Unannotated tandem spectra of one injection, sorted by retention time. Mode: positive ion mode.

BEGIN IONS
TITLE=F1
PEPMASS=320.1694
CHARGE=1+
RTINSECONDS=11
100.9282 71
113.8825 28
135.0486 28
140.9095 16
168.8673 15
170.9390 22
172.8585 52
184.8967 100
197.8495 49
202.9040 19
END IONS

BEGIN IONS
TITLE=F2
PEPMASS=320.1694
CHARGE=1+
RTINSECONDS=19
125.0626 46
140.9514 100
142.0729 27
150.9040 36
158.9176 22
160.9529 30
170.8653 23
206.9009 28
208.8903 23
254.8134 25
END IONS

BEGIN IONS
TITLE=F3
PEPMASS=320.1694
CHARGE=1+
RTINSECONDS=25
100.0446 13
131.9869 22
144.9172 14
158.0691 49
158.8801 21
161.8983 40
162.9052 23
188.8994 46
202.9107 100
224.8849 18
END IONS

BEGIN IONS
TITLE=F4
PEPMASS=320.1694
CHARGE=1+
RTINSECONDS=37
123.0174 43
124.9338 50
128.9353 44
134.8917 100
144.9180 31
160.9621 31
186.0836 57
202.9047 20
214.8578 60
220.8975 25
END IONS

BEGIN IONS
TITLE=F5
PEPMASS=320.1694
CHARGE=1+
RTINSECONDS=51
127.0323 100
144.9144 28
144.9455 14
171.0621 14
172.8554 19
181.0267 19
211.1247 38
214.8464 13
220.1034 16
231.8503 14
END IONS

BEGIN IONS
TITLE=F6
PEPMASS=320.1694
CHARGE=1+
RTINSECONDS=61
120.9542 22
125.0543 30
160.9087 34
176.8563 32
202.9068 38
214.8531 32
215.8575 24
218.9442 100
232.8748 33
304.7996 40
END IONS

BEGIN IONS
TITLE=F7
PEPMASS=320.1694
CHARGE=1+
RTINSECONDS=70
114.9129 42
121.9754 31
144.9203 58
160.9047 34
164.9001 34
173.8862 39
176.9086 100
200.9283 31
206.8158 51
227.9783 36
END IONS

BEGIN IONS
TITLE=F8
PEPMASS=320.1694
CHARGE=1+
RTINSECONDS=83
111.8676 83
119.0749 47
128.8702 18
130.9013 59
132.9129 46
136.9288 100
196.0937 51
218.1734 21
220.9270 46
282.7757 32
END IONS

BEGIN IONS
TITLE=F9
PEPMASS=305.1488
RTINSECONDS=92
101.9843 46
110.0701 100
113.8834 45
126.9722 41
127.9937 30
143.0154 49
152.1066 83
154.9890 74
179.0058 60
188.9072 49
END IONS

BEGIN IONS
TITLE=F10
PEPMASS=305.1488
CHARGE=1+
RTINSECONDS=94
114.9783 48
115.9723 54
115.9950 61
125.9842 55
126.9707 50
128.9955 100
151.9959 58
155.0087 75
157.0334 57
183.0381 54
END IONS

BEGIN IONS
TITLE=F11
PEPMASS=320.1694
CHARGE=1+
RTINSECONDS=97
110.0716 100
118.0820 27
129.0975 35
143.0156 28
147.9016 42
152.0803 22
153.9373 55
155.1096 30
226.1145 25
246.1463 32
END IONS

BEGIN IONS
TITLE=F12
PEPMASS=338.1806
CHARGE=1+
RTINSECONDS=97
102.0552 25
110.0704 100
138.0694 50
196.8561 37
197.8534 48
214.8495 47
215.8678 23
218.0845 22
232.8658 34
249.9836 31
END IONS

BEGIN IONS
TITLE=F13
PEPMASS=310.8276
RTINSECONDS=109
107.0972 19
114.0057 23
156.8858 100
176.0630 19
203.9458 21
241.9655 20
246.2498 18
260.2505 29
265.7557 21
280.9280 19
END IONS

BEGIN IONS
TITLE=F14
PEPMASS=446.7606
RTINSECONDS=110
174.8961 12
212.8500 100
214.8476 17
END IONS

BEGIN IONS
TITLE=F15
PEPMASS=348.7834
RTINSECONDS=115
155.9372 6
191.8836 5
194.0042 5
212.8487 100
212.9470 8
214.8474 52
224.9924 5
265.1417 7
266.7083 7
293.0668 6
END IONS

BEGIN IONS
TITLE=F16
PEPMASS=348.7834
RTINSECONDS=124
132.1176 8
148.8911 8
156.8729 49
156.9197 11
212.8499 100
214.8482 33
216.0731 19
242.0103 9
316.0503 11
318.9472 11
END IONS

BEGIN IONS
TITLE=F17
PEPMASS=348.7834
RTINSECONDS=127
108.9322 7
125.0972 8
136.0724 11
155.8554 9
158.0164 8
180.1984 8
212.8475 100
296.6843 8
313.3389 10
334.3307 8
END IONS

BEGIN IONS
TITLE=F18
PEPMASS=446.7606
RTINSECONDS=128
174.8944 12
212.8499 100
214.8482 21
END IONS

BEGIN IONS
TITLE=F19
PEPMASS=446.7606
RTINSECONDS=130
174.8927 18
212.8502 100
214.8475 28
END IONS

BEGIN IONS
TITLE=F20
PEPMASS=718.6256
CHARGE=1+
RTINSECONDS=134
174.8954 9
176.8940 3
212.8504 100
214.8493 25
292.8147 3
330.7724 60
332.7700 20
348.7822 6
368.7305 4
448.6953 11
END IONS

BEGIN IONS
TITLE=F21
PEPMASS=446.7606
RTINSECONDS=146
174.8929 14
176.8923 3
203.0479 5
212.8501 100
214.8485 21
END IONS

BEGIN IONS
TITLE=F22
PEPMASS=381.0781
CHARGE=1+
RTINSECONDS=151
112.1123 71
120.9464 15
120.9824 11
129.1409 100
179.1293 61
214.8571 33
216.8961 26
220.9200 86
221.9261 13
317.3876 22
END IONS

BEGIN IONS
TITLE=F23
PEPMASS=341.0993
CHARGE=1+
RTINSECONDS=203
115.0807 14
142.9113 11
144.8793 11
184.8892 8
198.8842 24
202.9108 100
215.8655 15
220.9162 15
222.9253 9
265.8128 7
END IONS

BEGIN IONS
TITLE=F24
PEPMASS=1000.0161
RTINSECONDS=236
194.8471 5
609.6248 11
764.5978 7
786.6649 5
805.2775 8
860.0119 5
951.7378 100
951.9312 9
952.1053 15
952.4765 5
END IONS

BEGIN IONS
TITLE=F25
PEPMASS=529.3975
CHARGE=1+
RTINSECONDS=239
112.1144 100
113.0597 66
142.0819 41
147.1193 39
358.2643 63
376.2785 58
413.3178 46
487.3445 57
488.3566 51
529.3954 86
END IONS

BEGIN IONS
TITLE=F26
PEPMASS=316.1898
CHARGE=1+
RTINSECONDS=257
107.0494 100
118.9178 69
119.0470 41
136.9283 81
139.9263 21
151.0685 23
152.8980 22
158.9239 13
200.9186 13
214.8482 31
END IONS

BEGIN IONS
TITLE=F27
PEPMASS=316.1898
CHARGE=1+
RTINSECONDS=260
107.0478 100
118.9174 26
119.0453 23
136.9302 14
151.0767 29
152.8997 12
180.9197 12
198.8808 16
200.9197 14
202.9041 23
END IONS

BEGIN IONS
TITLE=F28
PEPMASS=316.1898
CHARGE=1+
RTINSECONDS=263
102.9457 61
107.0483 100
108.0489 55
119.0469 60
136.9298 67
151.0747 36
152.8974 63
182.9111 89
198.8870 39
214.8530 66
END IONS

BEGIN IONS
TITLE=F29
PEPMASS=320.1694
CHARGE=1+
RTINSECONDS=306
100.0432 15
182.9030 15
184.8998 24
202.9091 81
204.9035 18
214.8747 15
216.8978 32
256.8318 17
305.0771 100
305.2766 32
END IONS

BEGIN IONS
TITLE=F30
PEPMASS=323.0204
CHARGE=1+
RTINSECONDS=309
124.0194 7
135.0758 6
182.9040 16
201.0524 7
202.9043 100
214.8538 20
220.1335 12
220.9121 40
262.8874 18
283.1500 11
END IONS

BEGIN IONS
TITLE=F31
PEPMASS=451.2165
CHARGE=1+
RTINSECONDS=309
103.0499 47
120.0779 100
121.0812 23
143.1167 51
176.9925 17
232.8647 21
250.8758 14
286.7835 74
287.8003 18
304.7987 65
END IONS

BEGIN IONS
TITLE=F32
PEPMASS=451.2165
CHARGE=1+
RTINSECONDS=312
120.0801 100
121.0826 29
143.1196 18
216.8946 19
253.7860 14
262.8137 18
270.8086 25
288.8105 21
308.7888 14
320.7873 15
END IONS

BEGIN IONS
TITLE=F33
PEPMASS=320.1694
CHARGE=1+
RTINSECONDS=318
152.8964 22
153.9117 21
159.8931 11
182.9139 15
184.9016 26
186.9086 28
197.8499 12
200.9185 25
202.9071 100
215.8607 19
END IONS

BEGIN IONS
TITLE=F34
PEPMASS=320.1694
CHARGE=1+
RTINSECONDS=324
118.9187 32
136.9267 36
158.8894 17
182.9133 27
184.9049 24
200.9146 41
202.9093 100
208.0543 19
220.9131 21
256.8130 19
END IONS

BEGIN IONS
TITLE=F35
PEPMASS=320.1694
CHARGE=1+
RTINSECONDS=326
104.9446 24
118.9211 37
122.9461 23
136.9305 39
153.9056 27
168.8997 27
184.9052 29
202.9043 100
215.8611 18
220.9137 43
END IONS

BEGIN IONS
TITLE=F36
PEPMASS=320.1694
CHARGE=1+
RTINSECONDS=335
105.9560 49
136.9298 42
140.9536 37
142.8869 44
142.9406 31
159.8960 100
186.9086 29
202.9097 57
231.8639 38
286.7712 44
END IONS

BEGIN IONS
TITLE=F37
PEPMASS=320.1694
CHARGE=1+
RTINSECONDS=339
102.9369 29
122.9113 50
134.8952 32
138.0857 48
152.8649 18
184.8956 53
198.9399 18
202.9080 100
220.9126 27
256.8202 28
END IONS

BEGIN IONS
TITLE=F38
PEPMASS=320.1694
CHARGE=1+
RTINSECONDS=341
100.9467 38
120.9490 28
140.9535 27
152.8958 33
182.9103 37
202.9083 100
214.8643 40
216.8893 38
220.9114 40
256.8322 28
END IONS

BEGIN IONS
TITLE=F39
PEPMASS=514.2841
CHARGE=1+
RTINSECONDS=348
100.0430 45
101.1015 39
111.0764 43
112.0820 44
119.0545 100
204.0578 32
329.8314 24
384.7570 25
414.0386 22
478.9417 28
END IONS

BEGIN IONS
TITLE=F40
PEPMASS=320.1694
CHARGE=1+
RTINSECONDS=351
103.9479 7
140.9501 9
152.8986 20
154.8975 13
159.8999 7
201.9160 11
202.9057 100
214.8569 10
220.9140 13
256.8390 17
END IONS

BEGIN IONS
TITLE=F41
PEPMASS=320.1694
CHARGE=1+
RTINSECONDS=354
131.0886 15
140.9505 42
184.8974 16
186.9053 30
191.0142 17
193.9019 40
202.9021 100
220.9140 64
232.8731 13
276.8366 27
END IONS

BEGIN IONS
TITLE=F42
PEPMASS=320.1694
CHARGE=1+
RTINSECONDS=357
136.0634 18
152.9032 44
156.9998 28
197.8533 37
202.9081 100
204.1903 17
214.8309 19
219.8651 18
220.8597 17
220.9215 62
END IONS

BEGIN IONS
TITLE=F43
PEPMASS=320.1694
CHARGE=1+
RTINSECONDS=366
120.9177 41
120.9536 32
128.9388 49
136.9238 31
140.9470 40
152.9066 26
184.9027 37
202.9103 100
213.8517 56
220.9151 56
END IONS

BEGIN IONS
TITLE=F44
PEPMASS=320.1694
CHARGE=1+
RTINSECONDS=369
150.9074 13
152.9029 27
154.9048 9
159.8945 17
171.0593 12
178.9447 9
198.8778 15
202.9097 100
220.9067 8
260.8488 19
END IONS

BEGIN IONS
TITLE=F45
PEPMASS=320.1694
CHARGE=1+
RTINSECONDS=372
140.9261 34
152.9029 37
153.0630 44
154.9059 34
172.9331 36
183.9115 52
202.9004 100
215.8812 29
220.9197 75
256.8229 55
END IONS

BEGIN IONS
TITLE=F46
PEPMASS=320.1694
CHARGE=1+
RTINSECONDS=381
100.0436 85
101.0413 74
184.8940 73
184.9174 46
192.8459 38
202.9093 100
210.8371 76
212.8579 55
214.8560 73
220.9160 44
END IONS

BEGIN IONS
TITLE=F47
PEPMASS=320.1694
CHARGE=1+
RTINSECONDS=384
100.9286 10
135.9007 9
159.8906 19
165.0829 12
190.8499 26
194.8714 16
196.8680 12
198.9426 12
202.9053 100
224.8772 9
END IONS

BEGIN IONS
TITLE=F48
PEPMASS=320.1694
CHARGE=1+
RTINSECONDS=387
105.0593 26
127.0105 23
135.0799 23
149.9523 16
184.8955 19
202.9069 100
214.8577 27
220.9102 44
230.8758 18
256.8253 48
END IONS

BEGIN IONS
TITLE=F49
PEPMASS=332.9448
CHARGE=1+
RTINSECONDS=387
136.9300 19
152.9011 93
174.1182 15
197.8605 12
214.8603 100
215.8644 14
220.9097 13
232.8656 32
267.7915 19
318.2272 12
END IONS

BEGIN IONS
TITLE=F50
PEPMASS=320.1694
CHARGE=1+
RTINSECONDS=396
120.9486 100
136.9295 40
169.8975 32
172.8626 37
197.8597 33
202.9074 47
214.8584 48
220.9125 90
230.0719 31
256.8399 39
END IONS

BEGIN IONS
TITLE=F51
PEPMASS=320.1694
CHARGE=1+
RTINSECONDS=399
103.9545 23
136.9281 15
159.8928 37
182.9072 17
184.8958 37
202.9067 100
202.9496 15
220.9164 24
256.8293 9
262.8877 9
END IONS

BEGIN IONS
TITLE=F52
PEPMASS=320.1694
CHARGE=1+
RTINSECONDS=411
100.0430 23
120.9494 31
125.0556 18
156.8740 29
184.8976 39
202.9051 100
215.8627 29
220.9141 35
222.8495 26
232.8651 36
END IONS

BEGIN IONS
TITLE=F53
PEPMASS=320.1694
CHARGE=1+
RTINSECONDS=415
125.0570 21
152.9028 34
159.8946 10
172.0619 14
184.8958 49
202.9041 100
204.2583 11
214.8535 23
220.9170 33
225.8800 11
END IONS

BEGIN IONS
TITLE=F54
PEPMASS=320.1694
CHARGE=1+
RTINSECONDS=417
103.9532 20
148.8365 16
169.9283 18
174.8620 14
183.9049 19
184.8935 18
202.9117 100
215.8654 39
220.9189 17
249.8265 15
END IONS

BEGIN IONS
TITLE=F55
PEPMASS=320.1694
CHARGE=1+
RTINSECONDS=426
125.0535 43
128.9474 58
129.0023 29
136.9291 31
154.8974 34
159.8971 56
171.0630 32
184.8932 32
202.9066 100
244.8613 33
END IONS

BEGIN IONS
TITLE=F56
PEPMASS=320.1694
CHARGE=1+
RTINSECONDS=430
118.9195 23
144.9080 13
162.1821 17
198.8772 12
202.9111 100
215.8609 19
216.8580 13
220.9122 21
242.8847 20
265.0884 15
END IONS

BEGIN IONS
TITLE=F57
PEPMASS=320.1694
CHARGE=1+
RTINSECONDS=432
159.0788 100
161.8923 14
183.9135 24
184.9032 41
194.8648 17
201.9227 13
202.9024 50
214.8583 56
220.9056 33
266.9929 33
END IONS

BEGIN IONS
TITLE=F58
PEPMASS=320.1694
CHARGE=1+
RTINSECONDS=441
100.0474 46
120.9530 28
156.9193 25
172.9373 26
183.9030 61
200.9073 28
202.9092 100
215.8728 23
215.9340 24
244.8542 51
END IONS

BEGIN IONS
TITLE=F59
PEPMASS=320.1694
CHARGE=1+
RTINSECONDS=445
100.0494 47
103.9544 19
123.9038 19
125.0590 22
134.8832 16
136.9254 45
202.9084 100
203.8966 27
214.8586 46
271.7292 26
END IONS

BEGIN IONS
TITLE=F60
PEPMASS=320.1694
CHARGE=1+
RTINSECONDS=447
100.0438 53
134.8888 22
152.9025 12
159.8864 19
184.8981 43
200.9326 12
202.9056 100
204.9052 11
220.9165 23
262.7409 19
END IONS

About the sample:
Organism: Homo sapiens
MS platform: 6530 QTOF
Time: 0 h
Title: sildenafil human invitro metabolites as time
